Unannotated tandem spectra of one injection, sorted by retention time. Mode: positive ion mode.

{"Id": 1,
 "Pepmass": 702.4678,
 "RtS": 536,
 "mass_to_charge": [283.261, 307.265, 309.276, 323.255, 417.235, 647.812, 698.989, 699.446, 699.925, 699.980, 700.458, 700.497, 700.768, 702.469],
 "rel_int": [0.32, 0.27, 0.31, 0.11, 0.11, 0.10, 0.17, 0.15, 0.12, 0.10, 0.16, 0.16, 0.09, 1.00]}

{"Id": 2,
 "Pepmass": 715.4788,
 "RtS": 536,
 "mass_to_charge": [283.265, 307.263, 308.268, 309.277, 310.282, 323.254, 493.688, 687.466, 695.488, 712.976, 713.349, 713.474, 713.973, 715.478],
 "rel_int": [0.04, 0.09, 0.03, 0.18, 0.05, 0.03, 0.03, 0.03, 0.03, 0.04, 0.03, 0.14, 0.07, 1.00]}

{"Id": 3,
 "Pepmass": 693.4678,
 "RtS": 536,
 "mass_to_charge": [95.082, 121.103, 221.144, 283.260, 284.262, 307.261, 309.277, 310.281, 323.262, 690.446, 691.451, 691.487, 691.954, 693.463],
 "rel_int": [0.06, 0.04, 0.05, 0.06, 0.04, 0.05, 0.07, 0.05, 0.07, 0.05, 0.20, 0.19, 0.25, 1.00]}

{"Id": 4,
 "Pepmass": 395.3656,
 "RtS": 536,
 "mass_to_charge": [93.070, 95.085, 113.071, 121.100, 131.083, 145.103, 146.106, 147.110, 159.117, 201.166, 255.212, 393.214, 393.353, 395.369],
 "rel_int": [0.05, 0.12, 0.05, 0.06, 0.12, 0.14, 0.07, 0.08, 0.12, 0.10, 0.07, 0.09, 0.09, 1.00]}

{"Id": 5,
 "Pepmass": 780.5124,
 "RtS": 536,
 "mass_to_charge": [309.281, 310.267, 323.254, 382.361, 442.344, 750.506, 761.501, 776.501, 777.057, 777.163, 777.504, 778.035, 778.540, 780.507],
 "rel_int": [0.16, 0.07, 0.16, 0.05, 0.06, 0.06, 0.07, 0.07, 0.06, 0.06, 0.26, 0.12, 0.15, 1.00]}

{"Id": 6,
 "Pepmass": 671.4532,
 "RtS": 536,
 "mass_to_charge": [95.084, 184.887, 283.263, 291.214, 299.198, 307.268, 308.267, 309.277, 355.321, 668.458, 669.438, 669.493, 669.943, 671.456],
 "rel_int": [0.15, 0.10, 0.09, 0.09, 0.09, 0.30, 0.09, 0.17, 0.13, 0.10, 0.19, 0.22, 0.28, 1.00]}

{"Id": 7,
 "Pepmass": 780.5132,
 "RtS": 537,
 "mass_to_charge": [179.101, 307.262, 309.278, 323.259, 400.265, 611.464, 722.464, 770.029, 776.492, 776.541, 777.499, 778.025, 778.523, 780.514],
 "rel_int": [0.04, 0.10, 0.16, 0.12, 0.04, 0.05, 0.05, 0.04, 0.08, 0.08, 0.14, 0.13, 0.09, 1.00]}

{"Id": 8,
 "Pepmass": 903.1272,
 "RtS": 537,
 "mass_to_charge": [309.279, 737.494, 802.595, 824.546, 899.570, 899.635, 899.701, 900.167, 900.581, 900.647, 901.062, 901.136, 901.611, 903.121],
 "rel_int": [0.11, 0.06, 0.05, 0.09, 0.10, 0.09, 0.09, 0.06, 0.05, 0.06, 0.06, 0.06, 0.22, 1.00]}

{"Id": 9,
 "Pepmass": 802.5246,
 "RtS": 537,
 "mass_to_charge": [184.076, 283.264, 309.275, 715.469, 715.978, 798.621, 799.039, 799.515, 799.592, 799.991, 800.046, 800.538, 800.619, 802.523],
 "rel_int": [0.17, 0.08, 0.13, 0.11, 0.08, 0.08, 0.12, 0.20, 0.09, 0.08, 0.08, 0.19, 0.08, 1.00]}

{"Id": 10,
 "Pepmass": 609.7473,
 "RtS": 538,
 "mass_to_charge": [117.091, 137.133, 175.138, 192.876, 226.090, 300.300, 331.183, 545.968, 556.212, 572.559, 582.315, 607.418, 607.924, 609.745],
 "rel_int": [0.11, 0.05, 0.05, 0.05, 0.05, 0.06, 0.05, 0.05, 0.06, 0.05, 0.05, 0.17, 0.07, 1.00]}

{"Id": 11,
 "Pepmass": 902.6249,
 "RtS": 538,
 "mass_to_charge": [307.263, 309.277, 311.289, 312.300, 898.589, 899.101, 899.592, 899.643, 900.083, 900.158, 900.598, 900.644, 901.100, 902.624],
 "rel_int": [0.04, 0.04, 0.05, 0.04, 0.05, 0.07, 0.10, 0.07, 0.05, 0.10, 0.06, 0.09, 0.07, 1.00]}

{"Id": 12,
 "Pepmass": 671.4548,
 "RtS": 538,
 "mass_to_charge": [283.263, 307.258, 309.279, 454.972, 493.263, 639.163, 655.428, 668.392, 668.437, 668.727, 669.104, 669.394, 669.478, 671.456],
 "rel_int": [0.10, 0.14, 0.12, 0.08, 0.08, 0.08, 0.08, 0.08, 0.08, 0.09, 0.09, 0.10, 0.24, 1.00]}

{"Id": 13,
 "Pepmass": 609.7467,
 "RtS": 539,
 "mass_to_charge": [81.029, 89.060, 133.092, 135.121, 168.091, 175.129, 244.174, 273.173, 307.181, 447.292, 606.431, 607.063, 607.425, 609.745],
 "rel_int": [0.08, 0.05, 0.04, 0.06, 0.05, 0.07, 0.05, 0.06, 0.05, 0.07, 0.07, 0.05, 0.07, 1.00]}

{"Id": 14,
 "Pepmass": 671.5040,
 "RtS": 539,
 "mass_to_charge": [249.156, 264.255, 283.267, 307.266, 309.281, 458.833, 564.995, 608.739, 619.140, 621.837, 669.326, 669.441, 669.928, 671.505],
 "rel_int": [0.04, 0.05, 0.10, 0.15, 0.18, 0.05, 0.05, 0.06, 0.05, 0.06, 0.05, 0.11, 0.05, 1.00]}

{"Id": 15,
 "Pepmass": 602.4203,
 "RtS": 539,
 "mass_to_charge": [81.028, 157.110, 186.122, 215.144, 228.816, 244.172, 317.175, 343.178, 389.253, 411.362, 412.367, 413.362, 583.897, 600.434],
 "rel_int": [0.04, 0.04, 0.05, 0.07, 0.04, 0.06, 0.07, 0.04, 0.06, 1.00, 0.22, 0.04, 0.05, 0.04]}

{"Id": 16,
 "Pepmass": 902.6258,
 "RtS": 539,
 "mass_to_charge": [117.088, 199.133, 244.228, 310.284, 822.541, 898.577, 899.105, 899.598, 900.117, 900.546, 900.583, 900.646, 901.097, 902.624],
 "rel_int": [0.03, 0.05, 0.03, 0.04, 0.03, 0.07, 0.04, 0.06, 0.04, 0.06, 0.04, 0.12, 0.03, 1.00]}

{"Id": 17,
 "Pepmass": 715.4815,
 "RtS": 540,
 "mass_to_charge": [133.087, 167.103, 181.124, 307.265, 309.280, 323.265, 411.374, 695.484, 711.980, 712.444, 713.424, 713.471, 713.545, 715.479],
 "rel_int": [0.03, 0.03, 0.03, 0.10, 0.09, 0.08, 0.03, 0.03, 0.03, 0.04, 0.03, 0.08, 0.05, 1.00]}

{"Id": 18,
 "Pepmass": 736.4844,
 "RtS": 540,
 "mass_to_charge": [89.058, 279.232, 307.267, 309.279, 310.282, 311.285, 323.262, 485.288, 725.476, 733.531, 734.006, 734.471, 734.519, 736.481],
 "rel_int": [0.09, 0.06, 0.15, 0.26, 0.14, 0.06, 0.21, 0.08, 0.07, 0.07, 0.13, 0.08, 0.07, 1.00]}

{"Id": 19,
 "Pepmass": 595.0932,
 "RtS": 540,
 "mass_to_charge": [95.082, 117.088, 157.099, 166.126, 177.163, 186.123, 195.149, 195.805, 215.147, 233.174, 283.265, 411.361, 412.363, 593.388],
 "rel_int": [0.08, 0.08, 0.07, 0.11, 0.08, 0.17, 0.08, 0.06, 0.08, 0.07, 0.06, 1.00, 0.13, 0.09]}

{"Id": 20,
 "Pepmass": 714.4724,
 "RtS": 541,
 "mass_to_charge": [95.081, 117.091, 224.159, 307.263, 309.280, 349.203, 477.448, 696.490, 711.518, 711.561, 711.992, 712.472, 712.557, 714.469],
 "rel_int": [0.10, 0.13, 0.08, 0.11, 0.23, 0.07, 0.07, 0.08, 0.10, 0.12, 0.12, 0.12, 0.08, 1.00]}

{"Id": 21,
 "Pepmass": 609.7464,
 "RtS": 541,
 "mass_to_charge": [99.074, 101.059, 186.122, 193.776, 257.243, 261.123, 283.256, 371.237, 447.300, 496.829, 606.898, 607.396, 607.449, 609.745],
 "rel_int": [0.07, 0.08, 0.13, 0.07, 0.07, 0.08, 0.08, 0.08, 0.12, 0.08, 0.08, 0.07, 0.10, 1.00]}

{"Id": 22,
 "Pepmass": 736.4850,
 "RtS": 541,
 "mass_to_charge": [239.160, 279.232, 307.262, 309.282, 310.282, 323.256, 725.982, 726.034, 733.520, 734.008, 734.442, 734.510, 734.820, 736.486],
 "rel_int": [0.04, 0.06, 0.05, 0.16, 0.04, 0.04, 0.05, 0.05, 0.09, 0.07, 0.05, 0.09, 0.04, 1.00]}

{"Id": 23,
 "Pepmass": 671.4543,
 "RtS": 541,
 "mass_to_charge": [263.238, 309.278, 323.151, 323.262, 425.386, 481.262, 666.461, 668.441, 668.960, 669.443, 669.511, 669.885, 669.939, 671.450],
 "rel_int": [0.05, 0.20, 0.05, 0.12, 0.06, 0.05, 0.06, 0.13, 0.09, 0.12, 0.08, 0.07, 0.12, 1.00]}

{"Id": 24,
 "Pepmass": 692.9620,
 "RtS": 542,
 "mass_to_charge": [133.088, 257.144, 263.230, 309.277, 323.258, 395.322, 689.540, 689.950, 690.476, 690.541, 690.614, 690.980, 691.453, 692.961],
 "rel_int": [0.08, 0.07, 0.07, 0.23, 0.13, 0.09, 0.08, 0.11, 0.11, 0.07, 0.11, 0.09, 0.14, 1.00]}

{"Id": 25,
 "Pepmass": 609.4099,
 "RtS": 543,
 "mass_to_charge": [145.104, 186.115, 215.154, 247.833, 289.198, 310.279, 331.920, 439.400, 472.417, 606.775, 606.878, 606.935, 607.417, 609.412],
 "rel_int": [0.09, 0.08, 0.08, 0.09, 0.08, 0.09, 0.09, 0.09, 0.09, 0.09, 0.08, 0.08, 0.09, 1.00]}

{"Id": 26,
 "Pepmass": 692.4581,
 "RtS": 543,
 "mass_to_charge": [157.123, 191.910, 309.279, 389.272, 405.228, 408.267, 468.310, 496.315, 644.366, 689.180, 689.472, 689.976, 690.485, 692.457],
 "rel_int": [0.05, 0.06, 0.12, 0.05, 0.07, 0.05, 0.10, 0.05, 0.05, 0.06, 0.08, 0.12, 0.17, 1.00]}

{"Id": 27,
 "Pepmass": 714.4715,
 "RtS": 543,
 "mass_to_charge": [115.068, 283.264, 307.266, 309.276, 323.262, 650.828, 672.450, 694.592, 711.435, 711.540, 712.447, 712.506, 712.582, 714.472],
 "rel_int": [0.04, 0.04, 0.05, 0.10, 0.11, 0.06, 0.04, 0.06, 0.06, 0.10, 0.05, 0.07, 0.07, 1.00]}

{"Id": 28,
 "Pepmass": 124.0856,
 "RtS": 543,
 "mass_to_charge": [84.055, 124.087],
 "rel_int": [0.02, 1.00]}

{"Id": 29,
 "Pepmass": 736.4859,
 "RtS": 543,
 "mass_to_charge": [85.102, 171.117, 223.137, 279.225, 309.283, 310.283, 336.721, 513.034, 732.998, 733.478, 733.975, 734.077, 734.500, 736.484],
 "rel_int": [0.06, 0.04, 0.04, 0.05, 0.09, 0.07, 0.04, 0.05, 0.06, 0.06, 0.05, 0.05, 0.12, 1.00]}

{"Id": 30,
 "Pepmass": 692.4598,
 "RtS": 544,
 "mass_to_charge": [89.058, 133.083, 177.109, 309.278, 310.288, 323.260, 443.356, 583.402, 673.480, 689.437, 689.506, 689.950, 690.489, 692.461],
 "rel_int": [0.04, 0.04, 0.04, 0.09, 0.05, 0.10, 0.04, 0.04, 0.08, 0.05, 0.06, 0.05, 0.08, 1.00]}

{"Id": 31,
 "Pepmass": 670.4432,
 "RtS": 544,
 "mass_to_charge": [121.101, 133.085, 211.096, 222.132, 282.279, 321.196, 401.230, 666.937, 667.458, 667.511, 667.976, 668.417, 668.497, 670.446],
 "rel_int": [0.10, 0.12, 0.14, 0.10, 0.10, 0.11, 0.14, 0.11, 0.12, 0.12, 0.14, 0.12, 0.16, 1.00]}

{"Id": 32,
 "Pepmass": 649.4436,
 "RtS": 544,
 "mass_to_charge": [105.050, 115.073, 263.156, 264.270, 307.261, 309.281, 633.454, 644.928, 645.946, 646.447, 647.443, 647.490, 647.934, 649.440],
 "rel_int": [0.10, 0.11, 0.12, 0.11, 0.13, 0.20, 0.11, 0.10, 0.14, 0.17, 0.25, 0.27, 0.11, 1.00]}

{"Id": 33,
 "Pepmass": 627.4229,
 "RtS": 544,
 "mass_to_charge": [226.908, 248.924, 253.292, 287.950, 353.959, 456.976, 487.824, 517.319, 608.428, 624.034, 624.107, 624.475, 625.032, 627.419],
 "rel_int": [0.06, 0.07, 0.07, 0.07, 0.11, 0.08, 0.07, 0.07, 0.06, 1.00, 0.08, 0.08, 0.27, 0.28]}

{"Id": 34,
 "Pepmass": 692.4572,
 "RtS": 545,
 "mass_to_charge": [245.229, 309.277, 310.284, 311.293, 323.264, 671.499, 688.950, 689.395, 689.459, 689.506, 690.114, 690.462, 690.955, 692.458],
 "rel_int": [0.08, 0.06, 0.10, 0.06, 0.06, 0.05, 0.06, 0.05, 0.09, 0.07, 0.06, 0.12, 0.06, 1.00]}

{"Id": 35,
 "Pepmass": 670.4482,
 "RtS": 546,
 "mass_to_charge": [109.101, 131.081, 233.109, 279.236, 307.261, 309.278, 447.244, 499.349, 610.570, 666.952, 667.401, 667.518, 667.970, 670.444],
 "rel_int": [0.10, 0.09, 0.08, 0.10, 0.13, 0.24, 0.11, 0.09, 0.12, 0.09, 0.08, 0.09, 0.13, 1.00]}

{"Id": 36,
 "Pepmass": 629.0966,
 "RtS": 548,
 "mass_to_charge": [108.084, 117.090, 185.115, 224.173, 302.193, 371.249, 616.246, 626.424, 626.902, 627.320, 627.414, 627.458, 627.500, 629.093],
 "rel_int": [0.07, 0.10, 0.06, 0.06, 0.06, 0.07, 0.07, 0.13, 0.08, 0.07, 0.17, 0.09, 0.09, 1.00]}

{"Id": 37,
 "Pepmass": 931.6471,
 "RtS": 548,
 "mass_to_charge": [277.217, 848.572, 854.584, 904.984, 927.697, 928.112, 928.589, 928.641, 929.159, 929.562, 929.615, 929.676, 930.104, 931.644],
 "rel_int": [0.06, 0.07, 0.05, 0.06, 0.09, 0.06, 0.07, 0.07, 0.06, 0.07, 0.16, 0.19, 0.19, 1.00]}

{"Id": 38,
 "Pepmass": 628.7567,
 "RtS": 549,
 "mass_to_charge": [115.078, 117.092, 186.125, 207.991, 253.135, 305.198, 447.288, 560.768, 561.372, 625.314, 626.288, 626.417, 626.925, 628.759],
 "rel_int": [0.03, 0.05, 0.06, 0.03, 0.05, 0.04, 0.04, 0.04, 0.04, 0.06, 0.05, 0.16, 0.06, 1.00]}

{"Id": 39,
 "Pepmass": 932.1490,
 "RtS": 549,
 "mass_to_charge": [131.097, 702.471, 767.509, 847.559, 848.062, 848.584, 849.550, 928.612, 929.086, 929.554, 929.670, 930.162, 930.634, 932.148],
 "rel_int": [0.04, 0.04, 0.06, 0.04, 0.05, 0.09, 0.06, 0.09, 0.08, 0.09, 0.10, 0.05, 0.26, 1.00]}

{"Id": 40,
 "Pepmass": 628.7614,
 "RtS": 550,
 "mass_to_charge": [123.042, 186.125, 187.100, 190.902, 244.174, 269.139, 302.208, 438.292, 496.321, 626.418, 626.914, 627.024, 627.091, 628.760],
 "rel_int": [0.06, 0.04, 0.05, 0.06, 0.05, 0.04, 0.05, 0.04, 0.04, 0.15, 0.14, 0.04, 0.05, 1.00]}

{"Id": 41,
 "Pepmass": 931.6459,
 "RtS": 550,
 "mass_to_charge": [175.135, 306.013, 309.271, 843.560, 844.573, 847.560, 848.049, 848.563, 849.569, 927.608, 928.647, 929.081, 929.670, 931.647],
 "rel_int": [0.04, 0.04, 0.05, 0.04, 0.04, 0.10, 0.07, 0.09, 0.04, 0.06, 0.06, 0.05, 0.19, 1.00]}

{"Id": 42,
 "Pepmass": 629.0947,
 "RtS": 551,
 "mass_to_charge": [117.089, 233.174, 247.827, 267.175, 599.141, 613.647, 621.095, 626.418, 626.922, 627.306, 627.429, 627.460, 627.512, 629.096],
 "rel_int": [0.09, 0.05, 0.09, 0.07, 0.05, 0.05, 0.04, 0.13, 0.07, 0.06, 0.10, 0.07, 0.08, 1.00]}

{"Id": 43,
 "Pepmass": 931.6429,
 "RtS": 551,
 "mass_to_charge": [115.074, 283.260, 847.524, 848.053, 848.557, 851.570, 927.648, 927.851, 928.135, 929.079, 929.187, 929.599, 929.669, 931.646],
 "rel_int": [0.09, 0.08, 0.05, 0.10, 0.12, 0.07, 0.07, 0.05, 0.06, 0.06, 0.07, 0.06, 0.08, 1.00]}

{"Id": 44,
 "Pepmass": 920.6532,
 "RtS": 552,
 "mass_to_charge": [101.093, 115.074, 175.128, 186.119, 233.181, 244.166, 273.182, 291.208, 789.983, 916.638, 917.128, 917.628, 918.110, 918.647],
 "rel_int": [0.32, 0.38, 0.35, 0.31, 0.41, 0.70, 0.71, 0.37, 0.36, 0.46, 1.00, 0.58, 0.48, 0.34]}

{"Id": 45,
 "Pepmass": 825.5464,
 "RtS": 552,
 "mass_to_charge": [159.143, 175.128, 255.229, 307.261, 309.282, 325.282, 746.501, 783.498, 821.542, 822.022, 822.524, 823.091, 823.545, 825.538],
 "rel_int": [0.11, 0.11, 0.22, 0.13, 0.18, 0.14, 0.12, 0.11, 0.27, 0.21, 0.31, 0.11, 0.28, 1.00]}

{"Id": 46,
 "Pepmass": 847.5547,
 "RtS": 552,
 "mass_to_charge": [165.126, 203.115, 307.254, 309.289, 311.290, 760.016, 819.012, 828.592, 843.545, 844.546, 845.156, 845.555, 845.628, 847.556],
 "rel_int": [0.16, 0.15, 0.18, 0.19, 0.30, 0.21, 0.15, 0.16, 0.49, 0.36, 0.15, 0.45, 0.27, 1.00]}

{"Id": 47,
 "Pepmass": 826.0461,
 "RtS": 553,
 "mass_to_charge": [177.146, 307.260, 309.275, 325.270, 579.167, 738.999, 745.976, 822.036, 822.552, 823.412, 823.563, 824.049, 824.546, 826.049],
 "rel_int": [0.08, 0.09, 0.15, 0.11, 0.09, 0.11, 0.10, 0.18, 0.32, 0.08, 0.21, 0.17, 0.17, 1.00]}

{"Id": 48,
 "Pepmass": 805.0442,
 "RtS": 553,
 "mass_to_charge": [117.092, 121.099, 135.107, 309.280, 310.281, 409.249, 725.003, 801.546, 802.027, 802.886, 803.031, 803.220, 803.529, 805.034],
 "rel_int": [0.07, 0.08, 0.07, 0.10, 0.08, 0.07, 0.07, 0.16, 0.08, 0.09, 0.15, 0.08, 1.00, 0.36]}

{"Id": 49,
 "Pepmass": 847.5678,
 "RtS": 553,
 "mass_to_charge": [133.085, 325.273, 769.008, 785.568, 825.547, 843.534, 844.016, 844.060, 844.589, 845.035, 845.572, 845.630, 846.063, 847.562],
 "rel_int": [0.31, 0.22, 0.19, 0.21, 0.21, 0.51, 0.18, 0.45, 0.37, 0.24, 0.41, 0.30, 0.33, 1.00]}

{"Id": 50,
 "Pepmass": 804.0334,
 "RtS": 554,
 "mass_to_charge": [173.080, 244.171, 309.278, 426.220, 462.316, 745.542, 792.538, 796.051, 800.515, 801.020, 801.062, 801.550, 801.631, 804.032],
 "rel_int": [0.14, 0.11, 0.46, 0.12, 0.12, 0.12, 0.13, 0.13, 0.26, 0.18, 0.15, 0.35, 0.13, 1.00]}

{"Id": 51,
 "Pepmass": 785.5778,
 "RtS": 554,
 "mass_to_charge": [325.262, 591.541, 611.402, 758.493, 781.527, 781.595, 782.026, 782.523, 782.583, 783.028, 783.404, 783.536, 784.051, 785.569],
 "rel_int": [0.11, 0.09, 0.12, 0.10, 0.38, 0.09, 0.60, 1.00, 0.12, 0.42, 0.11, 0.18, 0.17, 0.62]}

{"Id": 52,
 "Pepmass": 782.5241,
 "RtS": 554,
 "mass_to_charge": [133.092, 308.268, 309.286, 311.297, 325.275, 738.693, 778.517, 779.009, 779.543, 779.593, 780.508, 780.629, 781.007, 782.517],
 "rel_int": [0.11, 0.24, 0.19, 0.37, 0.24, 0.10, 0.25, 0.19, 0.17, 0.14, 0.35, 0.13, 0.28, 1.00]}

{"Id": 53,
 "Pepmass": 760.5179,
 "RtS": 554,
 "mass_to_charge": [156.111, 263.237, 265.114, 307.266, 549.327, 725.545, 756.993, 757.502, 757.578, 758.030, 758.493, 758.574, 758.992, 760.511],
 "rel_int": [0.15, 0.14, 0.20, 0.22, 0.17, 0.14, 0.16, 0.60, 0.20, 0.33, 0.88, 0.20, 0.20, 1.00]}

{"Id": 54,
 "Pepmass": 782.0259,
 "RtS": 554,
 "mass_to_charge": [279.225, 307.260, 309.279, 697.395, 762.015, 773.079, 778.539, 779.019, 779.451, 779.526, 779.826, 780.038, 780.502, 782.021],
 "rel_int": [0.09, 0.12, 0.14, 0.10, 0.09, 0.08, 0.17, 0.11, 0.09, 0.17, 0.09, 0.19, 0.17, 1.00]}

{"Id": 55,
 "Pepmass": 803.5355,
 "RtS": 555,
 "mass_to_charge": [117.091, 162.991, 164.123, 307.259, 551.373, 785.057, 788.405, 794.416, 799.572, 799.636, 800.535, 801.045, 801.565, 803.531],
 "rel_int": [0.10, 0.06, 0.08, 0.07, 0.07, 0.11, 0.07, 0.07, 0.06, 0.08, 0.19, 0.28, 0.14, 1.00]}

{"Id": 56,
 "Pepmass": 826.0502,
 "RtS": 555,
 "mass_to_charge": [184.068, 218.051, 311.300, 328.222, 715.475, 738.490, 746.485, 822.535, 822.616, 823.576, 824.032, 824.082, 824.536, 826.050],
 "rel_int": [0.12, 0.11, 0.28, 0.14, 0.10, 0.22, 0.11, 0.26, 0.17, 0.26, 0.26, 0.17, 0.31, 1.00]}

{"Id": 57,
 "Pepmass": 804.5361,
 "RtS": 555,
 "mass_to_charge": [307.263, 309.281, 311.291, 748.101, 800.508, 801.026, 801.549, 801.681, 802.469, 802.516, 802.601, 802.891, 802.929, 804.537],
 "rel_int": [0.12, 0.14, 0.20, 0.11, 0.19, 0.19, 0.23, 0.13, 0.14, 0.17, 0.19, 0.16, 0.12, 1.00]}

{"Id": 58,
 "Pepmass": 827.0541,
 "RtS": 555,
 "mass_to_charge": [217.106, 309.286, 715.974, 747.012, 753.031, 771.466, 823.517, 823.566, 823.612, 824.072, 824.537, 824.644, 825.552, 827.057],
 "rel_int": [0.12, 0.16, 0.10, 0.10, 0.09, 0.11, 0.21, 0.12, 0.10, 0.24, 0.28, 0.09, 1.00, 0.60]}

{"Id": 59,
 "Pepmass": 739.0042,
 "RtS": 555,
 "mass_to_charge": [115.076, 133.086, 173.086, 307.266, 307.704, 485.284, 564.173, 735.482, 735.575, 736.489, 736.985, 737.117, 737.493, 738.993],
 "rel_int": [0.12, 0.08, 0.08, 0.11, 0.09, 0.08, 0.08, 0.19, 0.11, 0.14, 0.15, 0.11, 1.00, 0.28]}

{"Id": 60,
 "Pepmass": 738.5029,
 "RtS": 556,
 "mass_to_charge": [87.050, 166.129, 309.280, 311.290, 642.426, 735.004, 735.491, 735.563, 735.987, 736.400, 736.496, 736.629, 736.991, 738.493],
 "rel_int": [0.13, 0.12, 0.13, 0.24, 0.12, 0.16, 0.21, 0.12, 0.19, 0.12, 0.16, 0.18, 0.32, 1.00]}

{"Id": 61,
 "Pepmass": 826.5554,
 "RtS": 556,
 "mass_to_charge": [177.109, 309.281, 312.299, 738.496, 822.541, 823.049, 823.528, 823.571, 823.633, 824.057, 824.108, 824.546, 824.642, 826.558],
 "rel_int": [0.17, 0.33, 0.22, 0.23, 0.19, 0.19, 0.29, 0.32, 0.38, 0.18, 0.19, 0.23, 0.18, 1.00]}

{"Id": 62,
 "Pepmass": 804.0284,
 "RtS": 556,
 "mass_to_charge": [267.168, 291.041, 307.272, 307.706, 309.280, 325.290, 736.974, 794.830, 800.034, 800.524, 801.451, 801.525, 801.599, 804.039],
 "rel_int": [0.15, 0.13, 0.28, 0.13, 0.44, 0.16, 0.22, 0.12, 0.20, 0.36, 0.34, 0.27, 0.22, 1.00]}

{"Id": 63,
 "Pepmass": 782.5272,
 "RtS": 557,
 "mass_to_charge": [308.270, 309.284, 311.295, 481.352, 778.544, 779.037, 779.436, 779.498, 779.593, 780.028, 780.316, 780.528, 780.586, 782.526],
 "rel_int": [0.09, 0.25, 0.13, 0.09, 0.11, 0.21, 0.10, 0.14, 0.15, 0.19, 0.09, 0.27, 0.11, 1.00]}

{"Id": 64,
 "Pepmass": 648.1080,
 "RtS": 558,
 "mass_to_charge": [90.975, 163.145, 203.067, 243.151, 264.268, 267.177, 286.855, 293.228, 541.375, 609.554, 644.553, 644.969, 646.454, 648.108],
 "rel_int": [0.07, 0.08, 0.10, 0.07, 0.07, 0.09, 0.07, 0.07, 0.08, 0.07, 0.09, 0.09, 0.15, 1.00]}

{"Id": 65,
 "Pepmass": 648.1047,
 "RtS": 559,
 "mass_to_charge": [163.157, 169.118, 175.135, 215.137, 244.171, 247.843, 282.275, 437.803, 585.290, 644.460, 645.958, 646.078, 646.445, 648.108],
 "rel_int": [0.04, 0.05, 0.07, 0.04, 0.07, 0.05, 0.05, 0.04, 0.05, 0.09, 0.06, 0.10, 0.09, 1.00]}

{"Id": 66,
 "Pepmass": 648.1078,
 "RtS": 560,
 "mass_to_charge": [117.091, 144.085, 150.929, 215.150, 233.177, 264.267, 331.231, 334.854, 516.091, 630.619, 632.182, 646.133, 646.436, 648.105],
 "rel_int": [0.04, 0.03, 0.03, 0.04, 0.04, 0.03, 0.04, 0.03, 0.03, 0.05, 0.03, 0.03, 0.04, 1.00]}

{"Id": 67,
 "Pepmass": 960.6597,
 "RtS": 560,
 "mass_to_charge": [177.115, 309.278, 337.227, 733.418, 748.494, 877.356, 877.836, 892.595, 956.633, 956.688, 957.130, 957.724, 958.635, 960.667],
 "rel_int": [0.07, 0.11, 0.10, 0.08, 0.07, 0.10, 0.08, 0.08, 0.16, 0.20, 0.10, 0.10, 0.15, 1.00]}

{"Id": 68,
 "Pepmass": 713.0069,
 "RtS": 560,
 "mass_to_charge": [80.948, 309.279, 310.290, 353.303, 411.136, 543.998, 548.343, 709.378, 709.474, 709.546, 709.974, 710.485, 711.422, 711.463],
 "rel_int": [0.54, 0.47, 0.46, 0.49, 0.44, 0.44, 0.41, 0.44, 0.73, 1.00, 0.49, 0.91, 0.67, 0.50]}

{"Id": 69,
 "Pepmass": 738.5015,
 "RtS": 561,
 "mass_to_charge": [153.087, 189.045, 277.173, 293.219, 307.250, 477.498, 734.808, 735.005, 735.471, 735.511, 735.577, 736.502, 736.990, 738.505],
 "rel_int": [0.06, 0.06, 0.07, 0.07, 0.06, 0.06, 0.07, 0.11, 0.15, 0.10, 0.08, 0.15, 0.10, 1.00]}

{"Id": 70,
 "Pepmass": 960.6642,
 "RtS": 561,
 "mass_to_charge": [309.276, 534.389, 709.137, 789.081, 872.079, 922.173, 953.264, 957.637, 957.708, 958.160, 958.634, 958.690, 959.121, 960.661],
 "rel_int": [0.24, 0.08, 0.08, 0.09, 0.08, 0.09, 0.09, 0.09, 0.17, 0.09, 0.12, 0.18, 0.13, 1.00]}

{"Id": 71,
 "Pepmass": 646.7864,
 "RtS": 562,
 "mass_to_charge": [81.027, 100.092, 171.146, 264.264, 363.912, 387.239, 445.779, 471.424, 584.200, 614.098, 615.072, 643.327, 643.445, 644.464],
 "rel_int": [0.70, 0.70, 0.68, 0.98, 0.64, 0.70, 0.66, 0.64, 0.76, 0.84, 0.72, 0.70, 1.00, 0.92]}

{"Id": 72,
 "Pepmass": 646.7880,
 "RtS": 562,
 "mass_to_charge": [123.040, 204.167, 247.825, 269.235, 273.190, 311.154, 312.996, 331.206, 429.290, 438.796, 547.408, 630.613, 644.384, 644.442],
 "rel_int": [0.34, 0.33, 0.71, 0.34, 0.68, 0.37, 0.33, 0.39, 0.41, 0.53, 0.37, 0.34, 0.46, 1.00]}

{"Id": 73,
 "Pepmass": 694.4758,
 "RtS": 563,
 "mass_to_charge": [190.906, 307.262, 308.271, 309.281, 311.289, 664.381, 690.171, 690.990, 691.917, 691.966, 692.129, 692.393, 692.500, 694.477],
 "rel_int": [0.17, 0.15, 0.11, 0.14, 0.11, 0.11, 0.12, 0.15, 0.11, 0.18, 0.21, 0.11, 0.16, 1.00]}

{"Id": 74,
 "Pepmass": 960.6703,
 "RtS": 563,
 "mass_to_charge": [134.087, 233.171, 733.997, 795.558, 819.491, 868.584, 942.752, 956.903, 957.592, 958.133, 958.199, 958.709, 959.084, 960.672],
 "rel_int": [0.07, 0.07, 0.09, 0.07, 0.07, 0.08, 0.07, 0.09, 0.07, 0.11, 0.06, 0.14, 0.06, 1.00]}

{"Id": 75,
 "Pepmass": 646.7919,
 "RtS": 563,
 "mass_to_charge": [117.091, 186.126, 193.770, 244.160, 273.697, 302.203, 305.315, 305.861, 371.234, 390.252, 409.773, 554.369, 644.439, 644.530],
 "rel_int": [0.80, 1.00, 0.70, 0.68, 0.74, 0.78, 0.76, 0.88, 0.92, 0.82, 0.72, 0.90, 0.76, 0.92]}

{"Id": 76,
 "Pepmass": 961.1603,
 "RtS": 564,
 "mass_to_charge": [87.054, 175.136, 631.246, 876.563, 931.165, 953.611, 956.978, 957.604, 958.208, 958.689, 959.137, 959.197, 959.615, 961.168],
 "rel_int": [0.04, 0.06, 0.04, 0.08, 0.05, 0.05, 0.04, 0.09, 0.06, 0.13, 0.06, 0.04, 0.07, 1.00]}

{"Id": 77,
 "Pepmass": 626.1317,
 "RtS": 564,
 "mass_to_charge": [245.935, 247.935, 248.920, 274.935, 287.949, 331.948, 455.985, 540.010, 541.007, 542.006, 558.016, 622.031, 623.031, 624.033],
 "rel_int": [0.03, 0.04, 0.03, 0.03, 0.03, 0.03, 0.03, 0.07, 0.07, 0.03, 0.03, 0.13, 1.00, 0.20]}

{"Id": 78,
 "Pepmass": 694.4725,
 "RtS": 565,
 "mass_to_charge": [89.062, 190.901, 273.130, 297.245, 311.290, 563.372, 690.988, 691.462, 691.507, 691.797, 691.958, 692.473, 692.957, 694.467],
 "rel_int": [0.12, 0.08, 0.09, 0.08, 0.14, 0.09, 0.10, 0.29, 0.10, 0.09, 0.11, 0.19, 0.15, 1.00]}

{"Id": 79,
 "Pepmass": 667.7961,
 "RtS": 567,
 "mass_to_charge": [80.945, 83.081, 166.128, 177.013, 243.149, 409.300, 439.763, 608.384, 648.106, 664.470, 665.440, 665.576, 665.961, 667.796],
 "rel_int": [0.21, 0.19, 0.19, 0.19, 0.18, 0.20, 0.17, 0.19, 0.20, 0.32, 0.54, 0.44, 0.18, 1.00]}

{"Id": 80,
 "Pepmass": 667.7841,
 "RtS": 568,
 "mass_to_charge": [113.059, 148.095, 186.124, 297.188, 387.247, 416.274, 493.256, 664.455, 664.524, 665.425, 665.581, 665.970, 666.116, 667.787],
 "rel_int": [0.13, 0.12, 0.14, 0.12, 0.17, 0.12, 0.12, 0.15, 0.15, 0.23, 0.19, 0.24, 0.13, 1.00]}

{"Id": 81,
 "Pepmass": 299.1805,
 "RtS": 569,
 "mass_to_charge": [84.079, 99.041, 161.107, 184.007, 211.102, 214.103, 217.130, 219.896, 223.175, 241.143, 253.178, 254.192, 282.155, 299.184],
 "rel_int": [0.07, 0.08, 0.07, 0.10, 0.06, 0.06, 0.07, 0.07, 0.09, 0.07, 0.12, 0.11, 0.06, 1.00]}

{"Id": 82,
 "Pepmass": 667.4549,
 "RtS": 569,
 "mass_to_charge": [117.090, 186.124, 204.156, 215.146, 633.306, 648.770, 660.838, 663.530, 664.462, 665.429, 665.475, 665.539, 665.571, 667.451],
 "rel_int": [0.12, 0.11, 0.11, 0.08, 0.08, 0.10, 0.08, 0.08, 0.11, 0.15, 0.08, 0.11, 0.09, 1.00]}

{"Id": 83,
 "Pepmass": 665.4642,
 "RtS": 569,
 "mass_to_charge": [111.040, 118.101, 211.103, 239.063, 337.308, 381.176, 409.301, 486.311, 495.272, 545.330, 551.281, 661.927, 662.441, 665.464],
 "rel_int": [0.65, 0.69, 0.80, 0.75, 0.67, 0.65, 1.00, 0.67, 0.94, 0.65, 0.78, 1.00, 0.75, 0.67]}

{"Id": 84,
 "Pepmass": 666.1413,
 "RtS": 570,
 "mass_to_charge": [156.095, 206.132, 214.141, 215.144, 302.213, 330.930, 331.176, 363.911, 385.233, 495.159, 497.400, 588.818, 663.467, 664.448],
 "rel_int": [0.72, 0.61, 0.67, 0.63, 0.87, 0.61, 0.61, 0.78, 0.78, 0.78, 0.76, 0.70, 1.00, 0.85]}

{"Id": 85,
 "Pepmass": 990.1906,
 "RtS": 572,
 "mass_to_charge": [469.322, 536.181, 708.521, 793.535, 821.409, 865.593, 903.654, 953.045, 956.539, 985.649, 987.202, 987.701, 988.679, 990.197],
 "rel_int": [0.11, 0.13, 0.10, 0.15, 0.12, 0.11, 0.11, 0.11, 0.11, 0.13, 0.15, 0.11, 0.34, 1.00]}

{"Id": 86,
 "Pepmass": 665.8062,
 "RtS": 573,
 "mass_to_charge": [115.077, 244.164, 247.835, 305.870, 324.891, 390.264, 418.806, 505.367, 549.332, 551.333, 613.456, 633.289, 663.449, 663.505],
 "rel_int": [0.85, 0.74, 0.47, 0.83, 0.44, 0.51, 0.42, 0.65, 0.60, 0.43, 0.52, 0.44, 1.00, 0.86]}

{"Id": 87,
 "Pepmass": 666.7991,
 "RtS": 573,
 "mass_to_charge": [117.090, 186.124, 189.166, 244.166, 247.828, 274.198, 327.079, 438.792, 503.313, 587.334, 663.455, 664.446, 664.522, 665.133],
 "rel_int": [0.59, 0.79, 0.32, 1.00, 0.48, 0.43, 0.33, 0.35, 0.42, 0.35, 0.75, 0.50, 0.49, 0.54]}

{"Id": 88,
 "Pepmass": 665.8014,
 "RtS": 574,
 "mass_to_charge": [175.135, 175.153, 186.125, 217.105, 267.158, 273.187, 302.206, 447.288, 545.395, 603.640, 607.404, 661.800, 662.959, 663.462],
 "rel_int": [0.27, 0.25, 0.27, 0.34, 0.26, 0.34, 0.25, 0.38, 0.26, 0.25, 0.24, 0.29, 0.40, 1.00]}

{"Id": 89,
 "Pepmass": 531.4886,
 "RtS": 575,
 "mass_to_charge": [123.043, 238.146, 249.146, 265.051, 311.148, 355.219, 405.298, 415.112, 457.235, 528.384, 528.463, 529.329, 529.388, 531.483],
 "rel_int": [0.07, 0.08, 0.10, 0.08, 0.07, 0.08, 0.08, 0.09, 0.08, 0.12, 0.08, 0.08, 0.08, 1.00]}

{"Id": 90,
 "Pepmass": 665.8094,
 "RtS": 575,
 "mass_to_charge": [81.032, 193.775, 215.140, 227.201, 247.825, 267.178, 331.719, 389.248, 607.399, 641.931, 645.713, 655.301, 663.456, 663.951],
 "rel_int": [0.26, 0.29, 0.29, 0.28, 0.80, 0.28, 0.28, 0.28, 0.48, 0.27, 0.29, 0.35, 1.00, 0.31]}

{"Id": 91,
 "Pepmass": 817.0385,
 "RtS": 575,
 "mass_to_charge": [151.076, 184.073, 215.148, 307.271, 309.278, 415.930, 626.898, 700.835, 779.518, 812.770, 813.537, 815.035, 815.505, 817.040],
 "rel_int": [0.18, 0.16, 0.21, 0.19, 0.17, 0.17, 0.19, 0.22, 0.18, 0.17, 0.42, 0.27, 0.17, 1.00]}
